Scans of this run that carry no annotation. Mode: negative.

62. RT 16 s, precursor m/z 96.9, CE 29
(52.8,29)
(96.6,999)

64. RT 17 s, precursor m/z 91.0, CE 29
(73.0,1)
(88.9,11)
(90.7,999)

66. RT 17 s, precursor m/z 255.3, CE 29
(131.0,37)
(141.0,36)
(187.2,33)
(191.1,137)
(193.3,112)
(199.1,33)
(210.8,115)
(227.0,92)
(236.2,59)
(237.1,247)
(238.2,124)
(239.2,49)
(241.7,64)
(255.2,999)

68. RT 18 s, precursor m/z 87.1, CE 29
(86.0,98)
(86.8,999)

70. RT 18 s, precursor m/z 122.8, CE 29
(59.6,58)
(61.9,10)
(77.7,72)
(84.9,7)
(90.0,15)
(93.5,57)
(94.7,36)
(104.1,53)
(104.9,101)
(122.8,999)

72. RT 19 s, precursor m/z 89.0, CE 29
(87.9,99)
(88.8,999)

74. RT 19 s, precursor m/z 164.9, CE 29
(73.7,228)
(74.7,216)
(100.8,144)
(101.8,999)
(102.8,167)
(119.7,141)
(120.9,646)
(133.0,225)
(133.9,134)
(136.1,334)
(136.9,817)
(147.0,253)
(148.9,735)
(165.0,490)

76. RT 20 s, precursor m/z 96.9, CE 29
(52.7,40)
(96.7,999)

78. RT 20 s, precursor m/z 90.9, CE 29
(60.9,2)
(90.7,999)

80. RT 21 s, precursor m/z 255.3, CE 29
(88.9,61)
(143.6,54)
(150.7,22)
(165.1,100)
(166.0,40)
(194.9,31)
(211.0,420)
(211.6,67)
(227.2,63)
(230.7,45)
(237.0,221)
(237.7,64)
(239.1,53)
(255.3,999)

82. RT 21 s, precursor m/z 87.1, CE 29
(86.6,999)

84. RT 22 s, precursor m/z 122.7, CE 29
(59.7,48)
(77.7,111)
(88.9,22)
(92.1,23)
(93.7,38)
(102.0,31)
(103.8,45)
(104.7,96)
(122.8,999)

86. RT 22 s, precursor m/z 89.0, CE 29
(87.8,79)
(88.7,999)

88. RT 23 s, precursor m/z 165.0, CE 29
(73.7,270)
(74.8,218)
(100.9,117)
(101.8,838)
(102.8,175)
(119.1,112)
(120.1,309)
(120.9,467)
(133.0,163)
(133.9,135)
(136.8,999)
(146.7,342)
(148.8,846)
(165.1,390)

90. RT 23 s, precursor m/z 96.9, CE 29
(52.7,27)
(96.7,999)

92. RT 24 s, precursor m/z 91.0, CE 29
(71.9,2)
(76.0,1)
(88.8,15)
(90.8,999)

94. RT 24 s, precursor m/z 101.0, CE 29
(75.0,2)
(81.8,12)
(100.8,999)

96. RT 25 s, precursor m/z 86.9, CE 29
(85.7,100)
(86.7,999)

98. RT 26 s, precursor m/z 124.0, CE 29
(59.8,26)
(61.7,999)
(79.6,798)
(91.9,28)
(92.8,22)
(104.9,47)
(106.0,22)
(123.9,287)

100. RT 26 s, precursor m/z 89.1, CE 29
(88.0,104)
(88.8,999)

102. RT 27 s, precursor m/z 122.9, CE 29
(59.9,46)
(61.9,19)
(77.8,53)
(93.8,38)
(103.8,52)
(104.9,101)
(122.9,999)

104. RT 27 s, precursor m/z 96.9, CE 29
(52.7,28)
(96.7,999)

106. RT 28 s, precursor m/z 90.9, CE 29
(61.0,1)
(88.9,15)
(90.7,999)

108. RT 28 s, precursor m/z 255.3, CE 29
(83.8,31)
(99.2,38)
(194.8,91)
(211.2,54)
(212.1,84)
(212.8,61)
(226.4,35)
(227.2,148)
(234.4,43)
(237.1,409)
(238.5,75)
(241.1,53)
(246.0,45)
(255.3,999)

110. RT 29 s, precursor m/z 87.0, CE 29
(85.9,89)
(86.8,999)

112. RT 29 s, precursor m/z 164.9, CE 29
(74.7,272)
(100.8,216)
(101.9,949)
(102.9,239)
(120.7,735)
(121.9,186)
(132.8,406)
(133.9,186)
(135.8,386)
(136.9,813)
(146.0,202)
(146.9,478)
(149.0,999)
(164.9,577)

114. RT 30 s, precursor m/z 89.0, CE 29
(87.7,61)
(88.7,999)

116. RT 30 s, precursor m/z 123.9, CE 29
(61.7,999)
(79.5,880)
(91.9,31)
(103.9,25)
(104.8,119)
(123.9,349)

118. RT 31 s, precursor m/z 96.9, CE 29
(52.8,33)
(96.8,999)

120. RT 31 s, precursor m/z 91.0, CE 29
(89.8,141)
(90.7,999)

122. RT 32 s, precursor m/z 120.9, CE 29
(60.9,19)
(91.8,21)
(92.9,133)
(100.8,12)
(102.8,55)
(120.9,999)

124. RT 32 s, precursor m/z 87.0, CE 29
(86.0,124)
(86.7,999)

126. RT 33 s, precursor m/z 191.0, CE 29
(110.8,999)
(172.9,288)

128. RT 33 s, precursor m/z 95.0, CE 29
(58.6,35)
(63.8,35)
(85.8,39)
(86.8,10)
(94.9,999)

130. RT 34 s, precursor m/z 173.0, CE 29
(84.8,31)
(110.8,523)
(128.7,999)

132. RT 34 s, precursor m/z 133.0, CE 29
(114.8,149)
(132.7,999)

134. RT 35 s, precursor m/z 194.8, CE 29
(96.7,999)
(132.9,362)

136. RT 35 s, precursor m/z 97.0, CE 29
(52.9,1)
(73.0,1)
(79.0,1)
(79.9,1)
(96.7,999)

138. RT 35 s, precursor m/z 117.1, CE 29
(71.9,9)
(72.9,17)
(98.9,7)
(116.8,999)

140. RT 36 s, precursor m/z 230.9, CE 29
(96.8,999)
(132.8,797)

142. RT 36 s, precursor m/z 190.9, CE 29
(110.8,999)
(172.9,360)

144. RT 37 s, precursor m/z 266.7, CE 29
(112.8,67)
(132.9,999)
(248.0,63)
(249.0,107)

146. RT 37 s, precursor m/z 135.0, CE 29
(74.9,21)
(88.9,35)
(116.0,35)
(116.8,71)
(134.8,999)

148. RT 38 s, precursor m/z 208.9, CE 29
(108.7,25)
(131.9,53)
(132.8,23)
(134.9,275)
(145.9,124)
(164.8,46)
(190.9,999)

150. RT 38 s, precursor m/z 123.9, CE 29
(61.7,999)
(78.6,27)
(79.7,697)
(123.9,789)

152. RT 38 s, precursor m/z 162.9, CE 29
(61.8,771)
(117.8,999)
(118.8,51)
(162.9,808)

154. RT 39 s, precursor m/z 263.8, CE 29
(162.9,999)
(218.6,172)

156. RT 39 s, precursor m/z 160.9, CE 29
(116.7,999)
(117.8,75)

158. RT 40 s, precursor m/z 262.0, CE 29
(135.7,39)
(160.9,68)
(161.8,381)
(198.8,78)
(199.9,209)
(216.1,59)
(217.0,353)
(217.8,999)
(242.2,42)
(243.0,97)
(243.8,142)
(261.8,39)

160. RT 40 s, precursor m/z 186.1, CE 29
(90.9,192)
(92.0,299)
(92.9,221)
(115.9,153)
(117.0,141)
(121.8,124)
(122.9,148)
(123.9,622)
(146.9,427)
(147.8,519)
(149.0,171)
(165.9,281)
(167.0,999)
(167.9,622)

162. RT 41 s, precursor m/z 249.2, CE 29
(103.0,248)
(129.0,261)
(148.7,694)
(164.8,846)
(165.8,261)
(169.9,348)
(170.9,260)
(184.5,549)
(185.7,283)
(187.0,999)
(188.1,380)
(204.7,848)
(217.9,545)
(230.9,407)

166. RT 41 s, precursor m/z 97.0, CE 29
(52.8,20)
(96.8,999)

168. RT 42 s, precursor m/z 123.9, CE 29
(61.6,999)
(79.5,705)
(104.7,60)
(123.8,82)

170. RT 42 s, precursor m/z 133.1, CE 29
(86.8,10)
(87.9,13)
(88.9,12)
(114.1,15)
(114.7,277)
(132.8,999)

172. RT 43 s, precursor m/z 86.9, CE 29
(86.7,999)

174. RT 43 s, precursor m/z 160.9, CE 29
(116.9,999)

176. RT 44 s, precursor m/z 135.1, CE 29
(74.8,63)
(88.8,91)
(90.7,999)
(115.8,37)
(116.7,189)

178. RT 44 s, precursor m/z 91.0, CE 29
(70.8,12)
(88.9,21)
(90.9,999)

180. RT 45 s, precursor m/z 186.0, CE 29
(90.9,159)
(91.8,271)
(92.9,200)
(115.9,145)
(121.9,148)
(122.9,168)
(123.8,413)
(146.0,170)
(146.9,419)
(147.9,393)
(148.9,144)
(166.1,442)
(166.9,999)
(167.9,866)

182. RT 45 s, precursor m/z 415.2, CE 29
(124.8,140)
(130.9,71)
(142.9,308)
(161.0,255)
(178.9,999)
(184.8,53)
(221.1,173)
(235.0,858)
(253.0,733)
(263.0,274)
(287.1,417)
(305.0,446)
(323.2,191)
(397.2,230)

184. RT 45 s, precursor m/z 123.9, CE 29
(61.8,999)
(79.3,250)
(79.9,472)
(123.7,779)

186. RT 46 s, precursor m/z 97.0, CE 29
(52.8,18)
(96.7,999)

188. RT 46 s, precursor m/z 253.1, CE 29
(86.8,49)
(88.7,161)
(100.9,223)
(112.9,295)
(118.9,163)
(124.9,44)
(130.8,91)
(142.8,289)
(148.9,44)
(160.7,999)
(161.9,44)
(178.8,384)
(179.9,21)
(208.8,22)

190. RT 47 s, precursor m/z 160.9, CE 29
(116.7,999)

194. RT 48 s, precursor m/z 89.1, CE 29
(58.9,3)
(88.7,999)

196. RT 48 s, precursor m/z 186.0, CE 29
(90.9,183)
(91.9,235)
(92.8,171)
(115.7,144)
(116.9,132)
(122.8,209)
(123.8,456)
(125.0,218)
(140.9,159)
(146.9,388)
(148.0,410)
(166.0,464)
(166.8,999)
(167.9,846)

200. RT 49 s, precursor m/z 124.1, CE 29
(61.7,999)
(79.7,739)
(123.8,480)

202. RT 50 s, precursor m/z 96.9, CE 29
(52.7,18)
(96.7,999)

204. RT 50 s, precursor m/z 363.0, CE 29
(243.1,958)
(272.9,149)
(302.8,999)
(346.1,41)

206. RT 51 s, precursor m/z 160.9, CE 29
(116.7,999)

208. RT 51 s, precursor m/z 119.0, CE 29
(58.7,59)
(61.7,36)
(73.0,30)
(73.9,301)
(74.8,353)
(75.9,10)
(76.9,12)
(87.2,26)
(88.7,17)
(89.8,53)
(91.9,10)
(99.6,28)
(100.8,306)
(118.8,999)

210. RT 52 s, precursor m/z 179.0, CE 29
(86.7,22)
(88.8,122)
(106.6,25)
(112.9,31)
(118.9,126)
(130.8,41)
(133.7,37)
(134.6,999)
(142.9,214)
(148.8,32)
(158.9,27)
(160.2,21)
(160.9,292)
(178.9,30)

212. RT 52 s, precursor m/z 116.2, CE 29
(115.0,190)
(115.9,999)

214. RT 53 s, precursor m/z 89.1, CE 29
(87.9,209)
(88.8,999)

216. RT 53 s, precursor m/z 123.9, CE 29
(61.8,999)
(79.6,765)
(123.9,90)

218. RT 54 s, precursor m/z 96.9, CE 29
(52.7,21)
(96.7,999)

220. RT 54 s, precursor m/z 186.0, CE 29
(90.9,135)
(91.8,182)
(92.7,191)
(115.8,152)
(122.9,217)
(123.8,465)
(125.0,331)
(140.8,293)
(146.3,139)
(146.9,283)
(147.9,350)
(166.0,474)
(166.8,999)
(167.9,726)

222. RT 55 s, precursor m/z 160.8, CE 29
(100.7,22)
(116.7,999)
(131.0,21)

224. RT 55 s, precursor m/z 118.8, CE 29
(57.5,23)
(58.8,62)
(60.9,46)
(71.0,25)
(73.8,212)
(74.8,402)
(89.7,42)
(90.9,33)
(100.8,196)
(118.9,999)

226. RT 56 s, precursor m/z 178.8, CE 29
(86.8,51)
(88.7,183)
(100.8,21)
(106.6,36)
(112.8,34)
(118.8,110)
(130.9,52)
(134.3,191)
(135.0,999)
(142.9,167)
(148.8,29)
(160.9,435)

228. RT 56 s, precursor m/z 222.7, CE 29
(121.6,28)
(147.8,28)
(159.8,24)
(166.9,30)
(178.7,999)
(182.8,29)
(199.8,42)
(201.1,22)
(204.8,45)
(207.5,27)
(208.6,43)
(222.9,125)

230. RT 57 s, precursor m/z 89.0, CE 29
(60.9,1)
(88.8,999)

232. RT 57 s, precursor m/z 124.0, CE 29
(61.7,999)
(79.7,807)
(104.9,29)
(123.8,106)

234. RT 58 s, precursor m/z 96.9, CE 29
(52.7,23)
(96.7,999)

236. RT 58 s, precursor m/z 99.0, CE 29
(54.7,40)
(98.7,999)

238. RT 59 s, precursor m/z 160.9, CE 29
(100.9,30)
(116.8,999)
(130.8,24)
(132.7,28)

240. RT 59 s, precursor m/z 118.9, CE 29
(58.6,78)
(59.8,21)
(61.8,19)
(73.8,139)
(74.7,604)
(88.9,54)
(89.8,80)
(100.7,341)
(118.9,999)

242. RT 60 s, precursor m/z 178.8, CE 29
(88.7,85)
(106.4,25)
(118.7,75)
(124.9,22)
(131.0,31)
(134.8,999)
(142.9,139)
(148.9,25)
(160.9,282)

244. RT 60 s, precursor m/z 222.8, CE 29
(70.9,33)
(100.9,103)
(142.9,27)
(158.9,20)
(159.9,24)
(161.0,732)
(162.9,66)
(178.8,999)
(181.0,53)
(204.9,33)
(223.0,123)

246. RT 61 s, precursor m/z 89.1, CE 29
(70.9,3)
(88.8,999)

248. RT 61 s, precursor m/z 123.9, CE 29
(61.7,999)
(78.6,30)
(79.3,180)
(79.9,523)
(103.9,21)
(105.0,37)
(123.9,125)

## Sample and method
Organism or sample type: Nicotiana tabacum
Strain: White Burley
Material: leaf
Method: LC-MS negative ion mode, Thermo LTQ
Dataset: M-CMV infected Nicotiana tabacum
Repository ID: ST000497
